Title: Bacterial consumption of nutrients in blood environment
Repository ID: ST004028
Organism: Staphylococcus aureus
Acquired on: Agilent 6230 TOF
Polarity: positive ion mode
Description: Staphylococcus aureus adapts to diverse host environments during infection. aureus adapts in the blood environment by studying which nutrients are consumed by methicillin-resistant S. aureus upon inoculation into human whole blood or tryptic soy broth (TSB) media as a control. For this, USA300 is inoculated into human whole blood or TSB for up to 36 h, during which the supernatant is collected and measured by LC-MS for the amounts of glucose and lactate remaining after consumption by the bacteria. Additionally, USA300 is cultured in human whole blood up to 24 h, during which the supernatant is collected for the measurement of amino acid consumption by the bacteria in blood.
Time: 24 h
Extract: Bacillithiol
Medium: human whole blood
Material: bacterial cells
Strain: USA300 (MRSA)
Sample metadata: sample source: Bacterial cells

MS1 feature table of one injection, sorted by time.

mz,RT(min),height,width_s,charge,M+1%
537.203,11.38,1.9e4,4,-,-
95.068,11.38,1.5e4,18,-,-
143.151,11.38,1.5e4,6,-,-
553.177,11.38,1.4e4,4,-,-
170.132,11.38,1.0e4,8,-,-
380.033,11.38,8.9e3,6,-,-
213.130,11.40,1.3e4,19,-,-
298.076,11.42,2.4e4,8,-,-
219.144,11.42,1.3e4,11,-,-
199.159,11.42,9.5e3,24,-,-
210.120,11.42,9.3e3,18,-,-
269.110,11.43,2.9e4,18,-,-
199.114,11.43,1.9e4,6,-,-
137.110,11.43,1.1e4,20,-,-
162.086,11.45,3.8e4,19,-,-
205.124,11.45,2.9e4,11,-,-
186.229,11.45,2.1e4,19,-,-
86.062,11.45,1.2e4,59,-,-
87.093,11.47,4.4e4,86,-,-
182.144,11.47,2.3e4,22,-,-
109.079,11.47,2.2e4,23,-,-
217.118,11.47,1.6e4,7,-,-
148.136,11.47,1.4e4,16,-,-
283.114,11.47,1.1e4,20,-,-
355.273,11.47,1.0e4,21,-,-
247.171,11.48,5.3e4,9,1,16
142.117,11.48,1.7e4,40,-,-
322.192,11.48,1.3e4,15,-,-
261.137,11.48,1.1e4,46,-,-
255.108,11.48,9.5e3,29,-,-
248.171,11.48,8.7e3,23,-,-
371.264,11.48,8.1e3,17,-,-
114.020,11.48,8.1e3,44,-,-
285.115,11.48,7.8e3,9,-,-
133.133,11.50,3.1e4,19,-,-
73.073,11.50,2.4e4,19,-,-
110.062,11.50,1.9e4,23,-,-
188.205,11.50,1.8e4,61,-,-
142.121,11.50,1.6e4,13,-,-
399.316,11.50,1.5e4,24,-,-
165.112,11.50,1.3e4,24,-,-
226.962,11.50,1.3e4,11,-,-
102.558,11.50,1.1e4,24,-,-
309.138,11.50,8.1e3,23,-,-
375.231,11.52,4.6e4,13,-,-
188.203,11.52,1.9e4,13,-,-
208.635,11.52,1.4e4,12,-,-
165.108,11.52,1.3e4,30,-,-
172.138,11.52,8.0e3,5,-,-
397.224,11.53,2.0e4,21,-,-
158.968,11.53,2.0e4,63,-,-
199.997,11.53,1.2e4,59,-,-
61.045,11.55,3.0e4,12,-,-
127.078,11.55,1.0e4,9,-,-
353.139,11.55,9.4e3,6,-,-
378.203,11.55,7.8e3,24,-,-
171.189,11.57,4.2e4,88,1,17
252.174,11.57,3.3e4,7,-,-
268.149,11.57,3.2e4,8,-,-
226.959,11.57,1.3e4,56,-,-
327.138,11.57,1.1e4,7,-,-
174.091,11.57,1.0e4,14,-,-
90.092,11.58,5.1e4,83,-,-
86.096,11.58,1.0e4,65,-,-
225.063,11.58,9.8e3,30,-,-
251.116,11.58,8.2e3,18,-,-
262.179,11.60,2.1e4,4,-,-
131.576,11.60,1.6e4,12,-,-
57.071,11.60,9.5e3,65,-,-
285.112,11.60,8.1e3,11,-,-
305.170,11.60,8.1e3,21,-,-
371.257,11.60,7.9e3,6,-,-
143.072,11.60,7.7e3,20,-,-
265.176,11.62,1.8e4,29,-,-
369.234,11.62,9.3e3,19,-,-
284.008,11.62,8.4e3,10,-,-
339.208,11.62,8.1e3,19,-,-
149.022,11.63,4.3e4,79,-,-
170.130,11.65,1.4e4,8,-,-
350.328,11.65,1.3e4,177,1,31
177.145,11.65,1.1e4,50,-,-
168.094,11.65,9.6e3,12,-,-
251.119,11.65,9.0e3,30,-,-
311.143,11.67,1.4e4,70,-,-
255.106,11.67,8.1e3,9,-,-
319.174,11.68,1.9e4,8,-,-
391.086,11.68,1.2e4,33,-,-
722.301,11.68,1.2e4,11,1,47
327.135,11.68,1.2e4,36,-,-
273.172,11.68,9.0e3,44,-,-
151.093,11.68,8.9e3,6,-,-
160.088,11.70,3.5e4,10,2,14
155.129,11.70,2.1e4,20,-,-
319.169,11.70,2.0e4,11,-,-
505.191,11.70,1.0e4,53,-,-
706.327,11.70,9.6e3,10,-,-
399.249,11.70,9.3e3,74,-,-
341.152,11.70,8.8e3,18,-,-
458.380,11.70,7.9e3,14,-,-
110.070,11.72,5.2e4,11,-,-
194.037,11.72,3.7e4,12,-,-
200.045,11.72,3.4e4,11,-,-
269.109,11.72,3.3e4,30,-,-
216.019,11.72,3.1e4,13,-,-
166.101,11.72,1.3e4,11,-,-
293.170,11.72,1.2e4,6,-,-
219.088,11.72,9.2e3,7,-,-
268.035,11.72,8.2e3,12,-,-
78.092,11.75,3.0e4,85,-,-
158.156,11.75,1.8e4,74,-,-
369.227,11.75,1.4e4,11,-,-
354.131,11.75,8.2e3,4,-,-
371.257,11.75,8.2e3,18,-,-
405.115,11.77,2.2e4,63,-,-
245.051,11.77,8.6e3,7,-,-
87.057,11.78,3.2e4,53,-,-
69.046,11.78,2.9e4,58,-,-
266.163,11.78,2.4e4,44,-,-
355.287,11.80,1.3e4,13,-,-
424.291,11.80,1.0e4,49,-,-
119.569,11.82,1.6e4,17,-,-
492.323,11.82,8.1e3,12,-,-
111.055,11.83,3.1e4,11,-,-
193.039,11.83,2.0e4,11,-,-
155.128,11.83,1.6e4,27,-,-
193.104,11.83,7.9e3,29,-,-
177.066,11.85,2.3e4,10,-,-
473.346,11.85,1.5e4,15,2,51
223.156,11.85,1.0e4,10,-,-
71.064,11.85,1.0e4,22,-,-
115.088,11.87,3.4e4,11,-,-
171.057,11.87,2.9e4,6,-,-
135.107,11.87,2.4e4,26,-,-
345.158,11.87,2.1e4,6,-,-
323.175,11.87,1.4e4,12,-,-
361.134,11.87,1.0e4,4,-,-
513.247,11.88,2.4e4,4,-,-
309.168,11.88,2.1e4,10,-,-
681.326,11.88,1.1e4,4,-,-
365.180,11.88,1.1e4,10,-,-
99.093,11.90,2.1e4,54,-,-
520.258,11.90,1.3e4,11,-,-
458.388,11.90,1.0e4,74,-,-
271.115,11.90,9.7e3,13,-,-
612.283,11.90,9.5e3,6,-,-
587.280,11.90,7.7e3,165,-,-
443.139,11.92,8.5e3,9,-,-
128.104,11.93,8.1e3,14,-,-
245.635,11.93,7.8e3,10,-,-
205.157,11.95,1.5e4,8,-,-
427.160,11.95,1.5e4,9,-,-
166.131,11.95,1.0e4,7,-,-
244.114,11.97,1.4e4,8,-,-
595.246,11.97,1.3e4,10,-,-
462.215,11.97,1.0e4,17,-,-
487.225,11.97,9.4e3,10,-,-
231.606,11.97,9.3e3,9,-,-
378.202,11.97,9.3e3,38,-,-
495.248,11.97,8.6e3,8,-,-
223.033,11.97,8.4e3,11,-,-
695.341,11.98,4.9e4,8,1,28
315.205,11.98,4.9e4,6,1,19
337.187,11.98,3.6e4,10,1,25
516.261,11.98,3.5e4,6,2,36
543.231,11.98,3.0e4,9,1,28
375.145,11.98,2.7e4,11,-,-
611.298,11.98,2.7e4,8,2,54
619.288,11.98,2.4e4,9,2,50
535.245,11.98,2.4e4,8,2,44
863.424,11.98,2.2e4,8,1,47
232.109,11.98,2.1e4,11,-,-
555.293,11.98,2.0e4,11,-,-
499.238,11.98,1.9e4,13,-,-
703.329,11.98,1.8e4,7,2,61
505.276,11.98,1.8e4,6,-,-
711.317,11.98,1.7e4,8,-,-
524.255,11.98,1.7e4,5,-,-
513.259,11.98,1.6e4,7,1,30
527.758,11.98,1.6e4,7,-,-
409.195,11.98,1.5e4,15,-,-
56.051,11.98,1.4e4,11,-,-
353.142,11.98,1.4e4,8,-,-
556.283,11.98,1.4e4,12,-,-
879.399,11.98,1.3e4,9,-,-
477.275,11.98,1.3e4,9,-,-
608.309,11.98,1.3e4,12,2,69
1031.508,11.98,1.2e4,7,-,-
787.370,11.98,1.2e4,7,-,-
627.272,11.98,1.1e4,7,-,-
763.327,11.98,1.1e4,8,-,-
187.077,11.98,1.1e4,8,-,-
249.124,11.98,1.1e4,9,-,-
695.842,11.98,1.1e4,7,2,129
417.125,11.98,1.0e4,10,-,-
1047.482,11.98,9.3e3,7,-,-
391.105,11.98,9.0e3,7,-,-
517.255,11.98,9.0e3,177,-,-
712.370,11.98,8.9e3,6,-,-
832.205,11.98,8.9e3,10,-,-
377.180,11.98,8.8e3,15,-,-
